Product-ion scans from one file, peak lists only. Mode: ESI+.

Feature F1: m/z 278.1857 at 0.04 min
Mass         intensity
-------------------------
105.1252     50
114.0401     33
129.1291     44
150.0520     29
160.1530     47
173.2063     32
186.0999     92
187.0942     183
188.1023     52
189.1768     58
195.2064     38
204.1807     29
209.1721     76
217.2301     49
231.2630     56
232.1543     68
233.0993     104
234.1430     53
240.0046     33
241.9304     31
246.9520     37
249.2549     57
251.2014     35
259.1348     544
260.1378     1000
261.1707     519
262.1998     64
270.3193     31

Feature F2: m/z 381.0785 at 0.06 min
Mass         intensity
-------------------------
156.1632     545
202.1566     555
213.1489     288
233.2375     182
234.1647     263
242.1739     129
245.9756     301
250.2481     239
262.0637     450
263.1824     481
264.2887     1000
284.2510     177
290.2607     212
292.2294     314
299.2336     246
321.1350     173
322.0073     218
329.3323     166
334.4080     192
335.3588     186
344.3762     151
362.2471     834
363.2087     907
364.1981     347
365.3389     131
371.1093     901
372.0466     672
373.2839     291

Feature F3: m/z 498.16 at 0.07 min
Mass         intensity
-------------------------
215.0355     215
245.9977     135
306.2389     122
351.2999     419
360.1749     121
368.1744     127
369.1418     185
380.3160     152
382.0417     244
384.3783     123
394.1099     201
407.3175     147
408.3363     193
413.1437     116
414.2121     183
432.2565     116
437.3362     333
438.3226     134
452.4003     122
453.2272     220
454.2328     151
463.2216     583
479.2609     871
480.2056     1000
481.1657     228
482.2960     128
488.1097     352
488.9719     133

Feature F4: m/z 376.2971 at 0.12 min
Mass         intensity
-------------------------
118.1469     183
140.1714     76
207.1219     295
213.1593     63
223.0841     122
230.1624     1000
243.2862     62
245.2121     61
246.0491     116
248.0911     172
258.3101     226
259.2680     103
264.0470     79
285.3065     112
286.3244     73
287.3220     90
316.3198     67
330.3557     51
331.1932     51
332.1202     71
339.1744     59
345.0864     97
357.1671     343
358.1479     341
359.1167     352
360.2369     121
366.3658     121
367.6887     117

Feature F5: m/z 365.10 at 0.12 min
Mass         intensity
-------------------------
156.1138     69
158.1731     25
185.1427     67
186.1482     20
203.1173     1000
204.1732     90
207.1173     35
230.1812     33
231.9866     20
245.1744     74
246.1310     210
247.2319     176
248.2198     64
250.2824     28
257.0443     31
275.3138     107
276.1659     193
277.2856     68
305.1288     899
306.1888     112
319.1904     27
335.2760     21
347.1029     970
348.2528     151
355.4041     72
356.3229     36
357.1294     34

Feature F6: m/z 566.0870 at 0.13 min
Mass         intensity
-------------------------
223.0480     183
224.0650     390
398.2065     145
400.4055     194
403.2004     168
404.1303     176
418.2431     173
419.0992     125
419.9761     244
434.2557     151
436.7493     122
438.2334     137
450.3827     201
451.4500     135
468.6635     179
475.0519     158
476.2168     142
492.7573     134
497.5310     120
505.1517     151
520.3196     118
521.3556     359
535.4827     149
547.3214     1000
548.1885     670
548.8459     128
549.5408     203
556.0167     385

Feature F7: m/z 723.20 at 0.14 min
Mass         intensity
-------------------------
327.3354     125
380.0226     127
381.1817     585
576.3356     354
577.1835     182
594.2524     168
595.3213     319
596.2896     237
605.3856     317
606.3617     211
607.3687     154
610.2533     127
611.2616     147
624.5781     136
634.3115     122
637.8276     159
661.6177     133
678.3393     205
679.2576     299
680.3496     349
688.2074     170
692.2645     146
694.3761     121
704.3912     471
705.2882     1000
706.3937     646
707.4021     201
714.5271     213

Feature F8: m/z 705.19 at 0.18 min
Mass         intensity
-------------------------
362.1978     148
363.0417     246
502.9694     157
543.3096     422
557.1640     248
558.2485     321
573.2264     195
574.3298     231
575.3839     232
577.5146     196
585.7009     157
586.5529     253
587.4268     211
588.4424     349
589.2740     160
590.3281     257
619.9435     155
621.0087     179
645.3544     321
657.8948     259
659.3845     166
660.3197     260
661.4584     366
681.9467     147
685.3853     723
686.3384     1000
687.3557     962
688.2973     566

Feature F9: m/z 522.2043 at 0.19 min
Mass         intensity
-------------------------
336.1583     132
363.1179     145
368.2144     125
374.1787     151
375.0909     272
376.1606     147
392.2648     146
393.1920     138
404.2814     122
405.4172     135
406.0912     423
407.1411     133
432.2444     184
437.1783     498
452.9718     230
461.1373     384
463.2993     188
464.1818     423
477.3145     265
478.2905     194
479.1497     167
491.4848     171
503.2343     1000
504.2534     635
505.2358     230
511.7553     183
512.5910     590
513.3804     311

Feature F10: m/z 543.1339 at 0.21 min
Mass         intensity
-------------------------
358.0777     126
363.1731     270
377.1788     207
381.2125     326
394.2964     181
395.2327     419
396.2235     246
397.1070     422
405.9494     282
414.3151     194
415.2196     323
416.0111     143
417.1437     188
426.1495     126
430.2116     151
431.1908     177
454.1928     136
458.1798     202
468.9691     361
482.4278     173
496.9735     269
499.3467     133
524.2014     1000
525.3281     989
526.3235     369
527.3501     136
533.6872     388
534.7945     200

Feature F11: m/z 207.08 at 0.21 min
Mass         intensity
-------------------------
86.0639      25
104.0337     21
118.0516     61
122.9797     1000
135.1050     63
136.0829     27
147.0606     32
149.0745     101
162.0014     118
162.9421     157
177.9577     51
183.9578     36
188.2353     269
189.2257     240
190.1318     154
198.1310     122

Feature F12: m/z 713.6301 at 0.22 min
Mass         intensity
-------------------------
505.1565     212
506.0967     245
507.0710     253
527.2988     384
543.2681     207
549.7023     184
565.2035     281
566.2385     253
581.2955     186
583.5494     289
584.4475     235
591.4286     206
597.3331     316
601.3627     197
623.0538     478
638.0304     235
639.1218     261
641.2041     198
652.2897     250
654.2024     230
668.1941     554
669.3607     257
670.4077     216
694.4885     1000
695.4238     866
696.4531     691
697.3425     175
703.0437     220

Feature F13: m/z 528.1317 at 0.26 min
Mass         intensity
-------------------------
185.1236     29
203.2570     36
247.1441     24
305.2060     79
347.1805     720
348.1805     80
365.1773     1000
366.2469     173
367.2789     38
381.2285     36
399.2255     34
400.0027     29
407.1791     104
408.1868     235
437.1392     48
443.3443     37
453.1588     42
465.7509     24
467.2373     680
468.2375     241
469.1536     39
479.2775     33
509.2275     582
510.2835     203
511.2658     74
518.1179     72
519.1117     52
519.9990     28

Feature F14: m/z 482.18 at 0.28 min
Mass         intensity
-------------------------
198.9975     150
262.1249     195
319.2964     395
320.1738     143
335.0328     142
350.2157     105
353.2032     170
367.3493     103
368.4362     129
369.2082     109
377.3624     116
378.1303     138
392.2367     199
410.2270     115
421.1459     244
423.1202     128
423.9862     105
436.3123     130
437.3175     268
438.2799     213
439.2550     103
445.3454     142
447.2433     124
463.2588     1000
464.2704     887
465.2787     269
472.2087     502
472.9216     232

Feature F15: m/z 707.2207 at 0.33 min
Mass         intensity
-------------------------
262.0911     135
365.1766     1000
485.0526     322
501.3060     133
503.0771     270
544.1894     222
545.3118     123
549.3702     198
551.8159     121
560.1388     135
577.2721     249
590.4068     142
594.2741     337
634.2136     182
644.6666     122
646.1962     276
647.3170     189
660.4187     133
661.4177     245
662.1880     200
663.1826     424
664.4789     213
676.5089     158
687.4517     505
688.2460     577
689.2274     728
690.3198     524
691.4553     170

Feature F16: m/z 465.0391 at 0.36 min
Mass         intensity
-------------------------
241.9930     110
262.0090     204
266.1631     197
285.2524     131
303.1343     113
305.2124     111
317.1487     279
335.1434     143
337.1368     96
349.1784     90
357.7358     173
379.8742     98
404.4413     97
406.0931     91
407.1206     153
419.2467     108
420.1587     215
421.2917     136
428.1048     140
445.2511     117
446.2108     880
447.2604     447
448.2612     156
453.8198     245
455.1187     1000
456.0081     443
457.0697     461
457.9862     128

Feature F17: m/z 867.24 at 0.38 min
Mass         intensity
-------------------------
453.1023     215
469.1013     285
644.0773     160
659.0010     166
660.1257     282
687.4318     131
704.1187     171
705.2234     538
706.2661     188
719.7985     132
734.3768     133
737.0413     215
738.3684     125
750.3878     118
776.5099     126
793.0248     119
807.2517     1000
808.4174     272
821.4861     154
822.4473     136
823.4663     134
824.5510     148
836.1945     139
847.3851     207
848.4977     567
849.5940     469
850.4996     322
851.4580     177

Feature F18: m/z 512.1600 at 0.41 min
Mass         intensity
-------------------------
305.1870     101
349.1529     73
350.0894     83
364.2152     67
365.1822     377
366.2359     69
374.0851     292
381.1189     78
383.3380     152
391.1417     295
392.0823     1000
396.2271     90
398.1962     90
422.2040     75
434.1178     62
437.0255     133
438.9794     62
449.9520     86
451.1505     192
452.1048     457
453.2762     63
468.2809     69
488.9764     65
493.2665     425
494.2189     514
495.1351     129
502.1198     367
503.0268     373

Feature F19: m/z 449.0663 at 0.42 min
Mass         intensity
-------------------------
163.0924     46
223.0746     759
242.0558     157
246.0879     142
250.1592     90
262.0275     367
263.0092     160
264.0005     525
265.1216     46
300.9665     82
302.1616     66
303.1655     39
320.1855     38
329.1024     101
331.2185     53
343.1496     45
360.2914     40
364.1169     57
365.1342     101
381.2282     663
388.2180     39
403.0340     1000
430.1856     320
431.2080     249
432.0509     269
439.1270     161
440.1533     135
441.0855     53

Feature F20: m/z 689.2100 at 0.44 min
Mass         intensity
-------------------------
305.2904     21
347.2978     199
348.3451     26
365.2004     236
366.3377     26
467.2367     106
509.2479     416
510.2175     80
527.2531     1000
528.2216     166
540.3373     22
543.2238     21
559.2441     29
569.2129     100
570.2854     34
599.2246     51
628.6033     44
629.3010     641
630.3800     159
643.4436     24
644.5038     38
646.2340     35
659.3347     21
669.4800     57
670.5182     139
671.3663     271
672.3795     94
678.9579     25

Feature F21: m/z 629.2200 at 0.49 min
Mass         intensity
-------------------------
421.0990     58
437.0556     107
481.2007     75
499.2956     54
500.4207     57
513.3802     62
515.2561     51
542.1589     68
559.9517     58
566.1592     57
568.1033     50
569.1323     52
578.9309     127
584.5127     84
586.1052     62
594.3238     49
607.3899     72
608.2423     66
610.2098     241
610.9758     118
611.6083     169
613.0610     64
614.1224     66
616.2275     564
618.4792     163
619.1476     125
621.9148     1000
622.6816     65

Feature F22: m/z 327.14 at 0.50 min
Mass         intensity
-------------------------
156.0640     1000
157.1505     725
158.1742     320
166.1306     85
211.1643     195
213.1812     78
226.1254     514
227.2700     68
229.1676     625
230.2496     72
238.0934     267
241.9675     288
258.1330     117
267.2783     68
269.1635     191
277.7787     78
280.2081     125
281.3016     129
282.1938     228
283.1605     251
303.9987     75
308.1598     798
309.2045     498
310.2792     156
311.3710     74
317.0617     369
317.9451     539
320.1810     137

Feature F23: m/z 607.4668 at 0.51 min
Mass         intensity
-------------------------
224.0721     213
399.1028     156
401.3023     129
415.0598     216
416.1813     95
417.0748     99
418.4209     192
421.0696     406
423.1631     95
437.0931     455
444.2987     93
453.1201     110
460.3634     92
476.4686     105
477.2902     108
478.4295     98
516.1700     97
517.2482     101
547.2957     125
562.1979     175
563.1884     173
564.3691     143
571.4073     182
576.3196     105
588.1396     1000
589.1573     625
590.2133     393
597.5304     141

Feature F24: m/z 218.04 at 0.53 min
Mass         intensity
-------------------------
113.0923     146
118.0991     160
126.9465     30
128.1510     41
129.1651     88
130.1430     55
139.1707     22
144.0665     59
149.9275     70
157.1161     456
158.1840     179
159.2086     44
171.0514     52
172.2102     62
173.2103     46
176.0108     21
182.1817     52
183.1709     29
187.2318     22
188.1807     47
194.9356     20
199.0760     328
200.1707     1000
201.2105     172

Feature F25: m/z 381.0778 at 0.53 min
Mass         intensity
-------------------------
156.1965     274
191.1475     224
202.2116     382
203.1173     208
230.0705     467
235.1924     203
239.1703     506
246.1551     230
250.2269     189
251.2528     188
262.0728     305
263.2129     193
265.3060     300
269.1386     201
292.1394     348
293.3209     283
298.1766     211
322.3827     251
324.9042     214
338.3013     232
351.0746     272
364.1039     1000
365.0870     690
366.1065     752
373.1048     811
374.0169     603
375.0200     202
376.4345     209

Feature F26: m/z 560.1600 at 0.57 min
Mass         intensity
-------------------------
394.2097     114
397.1772     141
399.1638     102
403.3260     97
412.1251     123
413.1890     188
414.0733     149
428.2992     122
429.1620     97
430.2345     173
431.2107     204
439.1601     172
444.2981     141
445.1526     114
446.2921     135
485.0167     189
499.3620     292
500.3467     226
515.1596     321
516.2356     127
517.2610     116
523.4081     171
524.4307     132
541.1636     1000
542.2279     692
543.3342     270
550.2062     354
550.9553     135

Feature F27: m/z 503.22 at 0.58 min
Mass         intensity
-------------------------
341.2920     137
355.1885     155
356.2188     200
357.2917     127
371.1724     150
372.1363     158
374.2176     180
375.1846     131
382.2124     218
385.3283     170
387.1266     133
388.1486     179
389.2201     139
443.2234     130
444.3938     256
445.5129     120
457.1058     138
458.2424     132
459.1118     174
466.2920     126
467.3802     138
472.1910     120
484.2130     770
485.2517     1000
486.2992     389
493.1277     428
493.7903     269
494.5234     393

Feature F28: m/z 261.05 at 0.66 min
Mass         intensity
-------------------------
84.0674      33
147.1906     54
148.1522     25
170.1448     31
171.1067     48
172.1448     86
173.1466     384
190.0947     45
190.9414     25
191.9998     43
192.9173     42
197.1829     47
200.0448     23
201.1098     80
207.2062     28
215.2227     114
216.0576     36
217.1666     149
224.2426     24
226.1072     31
231.2061     40
242.1121     1000
243.1394     610
244.2374     330
251.1597     53
252.1509     90
253.0520     23
254.3017     87

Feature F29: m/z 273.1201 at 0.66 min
Mass         intensity
-------------------------
118.1386     84
156.0552     893
157.1273     919
158.1631     1000
175.1549     25
185.1399     49
186.1246     239
187.1649     46
191.0539     33
207.0864     65
228.1658     62
229.0430     52
256.1699     164
257.1727     92
258.1590     34
265.2789     31
266.0403     27
269.3108     22

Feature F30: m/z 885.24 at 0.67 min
Mass         intensity
-------------------------
470.0603     135
471.0614     135
617.1630     170
671.5411     142
676.9949     192
678.0357     292
679.1094     138
712.3374     158
737.5172     211
738.3160     177
739.2041     147
755.3904     134
756.5675     181
764.0951     152
768.3755     158
769.4098     138
770.5618     151
795.1013     242
810.2948     133
811.2164     197
823.7557     130
839.7306     228
840.4749     227
841.4407     371
865.6654     727
866.5493     787
867.4437     1000
868.4551     483

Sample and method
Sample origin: Bacillus
Instrument: LTQ FT
Sample: method: nanoDESI LTQ FT; material: bacterial colony
Title: MS/MS networking guided analysis of molecule and gene cluster families - Figure 1
Repository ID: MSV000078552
